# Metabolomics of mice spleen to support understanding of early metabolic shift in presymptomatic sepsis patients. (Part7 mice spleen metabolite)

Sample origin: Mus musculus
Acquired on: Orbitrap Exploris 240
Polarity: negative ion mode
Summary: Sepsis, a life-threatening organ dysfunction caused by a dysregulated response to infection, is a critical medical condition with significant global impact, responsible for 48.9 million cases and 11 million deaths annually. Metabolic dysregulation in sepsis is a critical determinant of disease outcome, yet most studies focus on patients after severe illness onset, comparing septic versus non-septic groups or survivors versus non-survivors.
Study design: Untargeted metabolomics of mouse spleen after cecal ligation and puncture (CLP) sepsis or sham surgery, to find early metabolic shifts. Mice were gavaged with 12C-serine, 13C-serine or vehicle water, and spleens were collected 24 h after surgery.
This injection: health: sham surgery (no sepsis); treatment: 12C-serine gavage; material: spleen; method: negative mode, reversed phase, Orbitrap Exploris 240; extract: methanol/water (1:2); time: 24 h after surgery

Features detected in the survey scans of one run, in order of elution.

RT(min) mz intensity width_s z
5.18 401.216 5.7e4 4 -
5.19 375.944 4.1e5 3 1
5.19 385.972 4.1e5 3 1
5.19 365.071 4.0e5 3 1
5.19 212.104 3.3e5 3 1
5.19 287.055 2.4e5 3 -
5.19 411.920 2.0e5 3 1
5.19 337.137 1.9e5 3 -
5.19 319.066 1.7e5 3 -
5.19 320.147 1.5e5 3 -
5.19 419.064 1.0e5 3 -
5.19 343.198 9.6e4 3 -
5.19 399.007 8.1e4 3 -
5.19 367.047 7.7e4 3 -
5.19 242.115 7.1e4 3 -
5.19 415.914 6.2e4 3 -
5.20 288.157 1.6e5 3 -
5.20 857.955 1.1e5 2 2
5.21 522.268 8.6e4 3 -
5.22 553.238 2.5e5 3 1
5.22 459.997 8.7e4 3 -
5.22 207.837 7.3e4 10 -
5.24 402.113 4.6e5 3 1
5.24 308.125 3.8e5 3 -
5.24 329.220 3.4e5 3 -
5.24 324.097 3.0e5 3 -
5.24 288.120 1.8e5 3 -
5.24 277.005 1.8e5 3 -
5.24 275.997 1.7e5 3 -
5.24 351.116 1.3e5 3 -
5.24 330.036 9.5e4 2 -
5.24 400.019 9.4e4 3 -
5.24 326.094 9.2e4 3 -
5.24 289.034 8.7e4 2 -
5.24 314.978 8.7e4 3 -
5.24 189.858 8.1e4 17 -
5.24 432.964 7.2e4 3 -
5.24 255.096 6.5e4 3 -
5.24 309.979 6.3e4 3 -
5.25 313.971 5.5e5 3 -
5.25 286.026 2.4e5 3 -
5.25 428.136 2.2e5 2 -
5.25 287.034 2.1e5 3 -
5.25 742.320 1.5e5 2 -
5.25 312.982 1.4e5 3 -
5.25 303.078 9.0e4 3 -
5.25 143.119 8.9e4 3 -
5.25 389.990 8.9e4 3 -
5.25 315.968 8.6e4 3 -
5.25 334.980 8.5e4 3 -
5.25 371.071 8.2e4 3 -
5.25 188.106 5.7e4 3 -
5.25 355.235 5.7e4 4 -
5.26 411.012 3.7e5 3 -
5.26 302.066 3.6e5 3 -
5.26 412.020 3.3e5 3 1
5.26 454.206 3.2e5 3 -
5.26 329.085 2.4e5 3 -
5.26 343.198 1.7e5 4 -
5.26 334.077 1.6e5 3 -
5.26 400.983 1.5e5 3 -
5.26 390.954 1.2e5 3 -
5.26 304.063 9.6e4 3 -
5.26 366.014 9.0e4 3 -
5.26 449.215 8.3e4 3 -
5.27 362.042 1.4e5 3 -
5.27 401.991 8.6e4 3 -
5.27 352.013 6.4e4 4 -
5.27 725.846 6.0e4 3 -
5.27 392.951 5.8e4 3 -
5.27 511.945 5.5e4 3 -
5.28 346.162 3.4e5 3 1
5.28 908.476 1.7e5 3 1
5.28 256.955 1.1e5 49 -
5.29 217.866 1.8e5 5 -
5.29 377.965 1.3e5 4 -
5.29 207.837 7.6e4 3 -
5.30 162.839 3.9e5 18 -
5.30 344.183 3.4e5 3 -
5.30 396.026 2.1e5 3 -
5.30 375.969 2.0e5 3 -
5.30 385.997 1.9e5 3 -
5.30 357.961 1.4e5 3 -
5.30 331.178 1.3e5 3 -
5.30 332.014 6.3e4 3 -
5.30 387.994 6.1e4 3 -
5.31 659.302 3.3e5 3 1
5.31 233.097 2.9e5 3 -
5.31 304.028 1.4e5 3 -
5.31 556.140 1.1e5 3 -
5.31 349.120 8.4e4 3 -
5.31 315.168 8.3e4 3 -
5.32 342.002 5.0e5 3 -
5.32 341.013 4.5e5 3 -
5.32 305.036 4.5e5 3 1
5.32 315.065 4.4e5 3 -
5.32 343.010 2.9e5 3 -
5.32 314.057 2.1e5 3 -
5.32 460.995 1.5e5 3 1
5.32 558.272 1.5e5 3 2
5.32 329.134 1.4e5 3 -
5.32 317.065 1.4e5 3 -
5.32 331.109 1.3e5 3 -
5.32 216.137 1.3e5 3 -
5.32 356.068 1.3e5 3 -
5.32 485.206 1.2e5 3 -
5.32 358.067 1.1e5 3 -
5.32 365.135 9.9e4 3 -
5.32 171.150 9.2e4 3 -
5.32 364.019 8.6e4 3 -
5.32 368.032 7.6e4 3 -
5.32 348.038 7.3e4 3 -
5.32 383.052 7.1e4 3 -
5.32 472.996 6.9e4 3 -
5.32 450.967 6.2e4 3 -
5.32 319.061 6.1e4 3 -
5.32 400.016 5.6e4 3 -
5.32 359.230 5.6e4 3 -
5.34 597.211 8.7e4 3 -
5.34 386.118 7.2e4 3 -
5.34 485.183 6.6e4 3 -
5.34 251.116 6.3e4 3 -
5.35 357.214 4.6e5 3 1
5.35 295.094 3.7e5 3 -
5.35 469.949 2.6e5 3 -
5.35 613.136 2.4e5 3 -
5.35 213.088 2.3e5 3 -
5.35 433.973 2.0e5 3 -
5.35 277.083 2.0e5 3 -
5.35 381.155 1.8e5 3 -
5.35 649.113 1.6e5 3 -
5.35 589.932 1.4e5 3 -
5.35 471.946 1.4e5 3 -
5.35 397.062 1.3e5 2 -
5.35 387.189 1.2e5 3 -
5.35 459.171 1.2e5 3 -
5.35 459.997 1.1e5 3 -
5.35 332.147 1.0e5 3 -
5.35 774.448 8.1e4 3 2
5.35 308.102 7.8e4 3 -
5.35 408.174 7.5e4 3 -
5.35 806.472 7.1e4 3 2
5.35 345.178 6.6e4 2 -
5.35 302.135 5.8e4 3 -
5.35 486.933 5.6e4 3 -
5.35 449.968 5.5e4 2 -
5.36 414.272 5.3e5 3 1
5.36 444.002 3.9e5 3 1
5.36 488.999 3.5e5 3 1
5.36 406.123 3.4e5 3 -
5.36 478.971 3.1e5 3 1
5.36 468.942 2.8e5 3 -
5.36 485.005 1.7e5 3 -
5.36 304.869 1.7e5 53 -
5.36 470.937 1.4e5 3 -
5.36 290.118 1.2e5 3 -
5.36 460.045 1.2e5 3 -
5.36 412.064 1.1e5 3 -
5.36 484.937 1.0e5 3 -
5.36 316.152 9.5e4 3 -
5.36 504.994 7.8e4 3 -
5.36 131.035 7.6e4 3 -
5.36 494.966 7.3e4 3 -
5.36 528.953 6.4e4 3 -
5.36 435.970 6.4e4 3 -
5.36 388.085 6.0e4 3 -
5.36 511.989 5.9e4 3 -
5.37 780.402 4.3e5 3 1
5.37 538.238 3.3e5 3 1
5.37 437.053 2.9e5 3 -
5.37 532.264 2.8e5 3 -
5.37 403.097 2.1e5 3 -
5.37 578.270 1.9e5 3 -
5.37 392.055 1.7e5 3 1
5.37 427.024 1.7e5 3 -
5.37 350.183 1.2e5 3 -
5.37 416.995 1.1e5 3 -
5.37 330.167 8.1e4 3 -
5.37 391.047 7.3e4 3 -
5.37 418.992 5.6e4 3 -
5.38 521.248 5.2e5 3 1
5.38 589.236 5.0e5 3 1
5.38 304.063 1.3e5 3 -
5.38 563.747 9.6e4 3 -
5.38 534.226 8.3e4 3 -
5.38 387.225 6.8e4 3 -
5.39 302.066 3.7e5 3 -
5.39 102.949 3.4e5 9 -
5.39 125.873 2.5e5 3 -
5.39 301.131 2.1e5 3 -
5.39 400.983 1.9e5 3 -
5.39 411.012 1.9e5 3 -
5.39 390.954 1.9e5 3 -
5.39 392.951 9.3e4 2 -
5.39 364.199 8.7e4 3 -
5.39 329.085 8.5e4 3 -
5.39 192.993 6.4e4 10 -
5.40 346.162 2.8e5 3 -
5.40 336.859 2.7e5 15 -
5.40 136.910 2.4e5 10 -
5.40 180.900 2.3e5 9 -
5.40 515.248 2.2e5 3 1
5.40 128.878 1.4e5 7 -
5.40 522.753 1.4e5 3 2
5.40 256.955 1.2e5 9 -
5.40 182.897 7.1e4 9 -
5.40 258.916 6.6e4 11 -
5.40 437.089 6.3e4 3 -
5.40 149.887 6.3e4 8 -
5.40 338.859 6.2e4 15 -
5.40 193.877 6.1e4 9 -
5.41 221.947 3.2e5 27 1
5.41 217.866 2.8e5 4 -
5.41 126.881 2.6e5 9 -
5.41 229.874 2.4e5 8 -
5.41 127.870 2.3e5 4 -
5.41 239.903 2.1e5 10 -
5.41 170.871 1.8e5 9 -
5.41 177.957 1.6e5 19 -
5.41 819.428 1.3e5 3 -
5.41 257.914 9.1e4 9 -
5.41 248.887 8.6e4 5 -
5.41 138.907 8.6e4 9 -
5.41 167.928 8.2e4 5 -
5.41 231.871 7.5e4 10 -
5.41 123.902 7.5e4 5 -
5.41 238.858 7.4e4 5 -
5.41 197.890 7.1e4 8 -
5.41 681.862 7.0e4 3 2
5.41 189.858 6.9e4 9 -
5.41 92.920 6.3e4 9 -
5.42 215.868 4.2e5 5 -
5.42 137.899 2.3e5 5 -
5.42 219.845 1.6e5 5 -
5.42 211.918 1.5e5 5 -
5.42 197.902 1.4e5 5 -
5.42 470.237 1.1e5 3 -
5.42 205.840 1.1e5 3 -
5.42 207.837 1.1e5 4 -
5.42 221.843 9.3e4 5 -
5.42 170.833 6.6e4 7 -
5.42 144.923 5.5e4 13 -
5.44 389.984 4.6e5 3 1
5.44 400.013 3.0e5 3 -
5.44 410.042 2.5e5 3 -
5.44 100.934 2.3e5 32 -
5.44 459.930 2.3e5 3 1
5.44 581.269 2.0e5 3 -
5.44 479.988 1.9e5 3 -
5.44 469.959 1.9e5 3 -
5.44 226.120 1.8e5 3 -
5.44 343.235 1.2e5 3 -
5.44 932.460 1.1e5 3 -
5.44 402.010 1.0e5 3 -
5.44 434.990 9.8e4 3 -
5.44 357.961 9.5e4 3 -
5.44 294.123 9.4e4 3 -
5.44 221.093 9.3e4 3 -
5.44 365.044 7.0e4 3 -
5.44 359.958 6.9e4 3 -
5.44 391.235 6.1e4 3 -
5.44 379.112 5.9e4 3 -
5.44 372.139 5.5e4 3 -
5.45 374.959 3.0e5 3 1
5.45 696.296 2.1e5 3 1
5.45 745.375 1.9e5 3 1
5.45 233.097 1.4e5 3 -
5.45 412.933 5.9e4 3 -
5.45 393.022 5.7e4 3 -
5.46 443.263 5.0e5 3 1
5.46 286.071 4.2e5 3 -
5.46 479.239 4.2e5 3 1
5.46 489.268 3.6e5 3 1
5.46 316.188 3.5e5 4 1
5.46 341.085 2.7e5 3 -
5.46 364.088 2.2e5 3 -
5.46 506.258 1.7e5 3 -
5.46 288.068 1.5e5 3 -
5.46 381.155 1.1e5 3 -
5.46 274.141 1.1e5 3 -
5.46 718.380 9.8e4 3 -
5.46 471.050 9.5e4 3 -
5.46 297.058 9.5e4 2 -
5.46 481.079 7.6e4 3 -
5.46 557.256 7.5e4 3 -
5.46 461.022 7.3e4 3 -
5.46 366.063 5.8e4 3 -
5.46 459.171 5.6e4 5 -
5.47 213.088 3.3e5 3 -
5.47 245.114 2.8e5 3 -
5.47 379.023 2.7e5 3 1
5.47 378.016 2.5e5 3 -
5.47 450.149 2.1e5 3 -
5.47 403.963 1.8e5 3 -
5.47 367.987 1.4e5 3 -
5.47 258.146 1.3e5 3 -
5.47 673.353 9.8e4 3 -
5.47 347.086 8.9e4 3 -
5.47 405.960 8.9e4 3 -
5.47 357.214 7.2e4 3 -
5.47 390.037 6.7e4 3 -
5.47 368.994 6.5e4 3 -
5.47 430.180 6.2e4 3 -
5.47 478.949 5.8e4 3 -
5.48 160.842 4.1e5 9 -
5.48 132.868 2.9e5 11 -
5.48 359.183 1.5e5 3 -
5.48 164.836 1.3e5 9 -
5.48 183.848 1.3e5 9 -
5.48 187.861 1.1e5 9 -
5.48 153.900 5.9e4 14 -
5.49 180.973 1.5e5 10 -
5.49 172.868 1.3e5 9 -
5.49 326.830 1.0e5 9 -
5.50 340.128 1.7e5 3 -
5.50 307.016 1.2e5 3 -
5.50 706.906 1.1e5 3 -
5.50 475.983 1.1e5 5 -
5.50 273.055 1.1e5 3 -
5.50 363.050 7.5e4 3 -
5.50 776.358 7.0e4 3 -
5.50 304.151 6.1e4 6 -
5.51 490.174 4.8e5 2 1
5.51 308.023 3.3e5 3 -
5.51 352.100 2.5e5 3 -
5.51 744.390 2.2e5 3 -
5.51 503.101 1.7e5 3 1
5.51 297.995 1.5e5 4 -
5.51 272.125 1.5e5 3 -
5.51 617.297 1.4e5 3 -
5.51 463.983 1.1e5 3 -
5.51 443.161 8.8e4 3 -
5.51 310.021 8.1e4 3 -
5.51 199.007 7.3e4 9 -
5.51 299.992 7.2e4 3 -
5.51 130.944 7.0e4 7 -
5.51 180.034 6.4e4 6 -
5.51 265.083 6.4e4 3 -
5.52 445.175 5.3e5 3 -
5.52 640.254 4.8e5 3 1
5.52 129.019 3.0e5 3 -
5.52 125.036 2.7e5 3 -
5.52 459.210 2.5e5 3 -
5.52 461.220 1.5e5 3 -
5.52 162.982 1.5e5 7 -
5.52 242.080 1.5e5 3 -
5.52 405.073 1.3e5 4 -
5.52 300.066 1.2e5 4 -
5.52 85.030 1.1e5 3 -
5.52 110.976 1.1e5 4 -
5.52 447.177 9.2e4 3 -
5.52 435.147 9.1e4 3 -
5.52 467.124 7.8e4 3 -
5.52 313.085 7.7e4 3 -
5.52 638.363 7.2e4 3 -
5.52 455.214 7.2e4 5 -
5.52 321.067 7.1e4 3 -
5.52 302.080 6.8e4 3 -
5.52 511.134 6.5e4 3 -
5.52 203.087 6.5e4 3 -
5.52 316.057 6.3e4 3 -
5.54 357.052 5.3e5 3 1
5.54 365.948 5.0e5 4 1
5.54 536.085 4.3e5 3 1
5.54 572.062 2.7e5 3 1
5.54 329.057 2.5e5 3 -
5.54 267.080 2.5e5 4 -
5.54 399.083 2.0e5 4 -
5.54 486.938 1.5e5 3 -
5.54 331.115 1.1e5 4 -
5.54 341.008 1.1e5 3 -
5.54 151.051 8.9e4 3 -
5.54 171.116 8.5e4 3 -
5.54 357.226 7.7e4 3 -
5.54 373.981 7.6e4 3 -
5.54 403.922 7.5e4 3 -
5.54 435.988 6.6e4 3 -
5.55 320.173 4.7e5 3 -
5.55 157.872 1.4e5 12 -
5.55 384.010 1.1e5 3 -
5.55 332.183 8.3e4 3 -
5.56 436.118 5.1e5 3 1
5.56 482.124 2.7e5 3 1
5.56 371.266 2.3e5 3 -
5.56 495.050 1.6e5 3 -
5.56 316.151 9.7e4 3 -
5.56 453.170 7.2e4 3 -
5.56 301.152 6.5e4 5 -
5.56 723.309 5.6e4 5 -
5.56 328.152 5.5e4 3 -
5.57 624.153 5.1e5 3 -
5.57 351.005 3.8e5 3 -
5.57 147.045 3.5e5 3 -
5.57 375.225 2.8e5 3 -
5.57 329.220 2.4e5 3 -
5.57 274.141 2.1e5 3 -
5.57 583.118 1.9e5 3 -
5.57 112.988 1.5e5 5 -
5.57 213.124 1.5e5 25 -
5.57 318.167 1.4e5 4 -
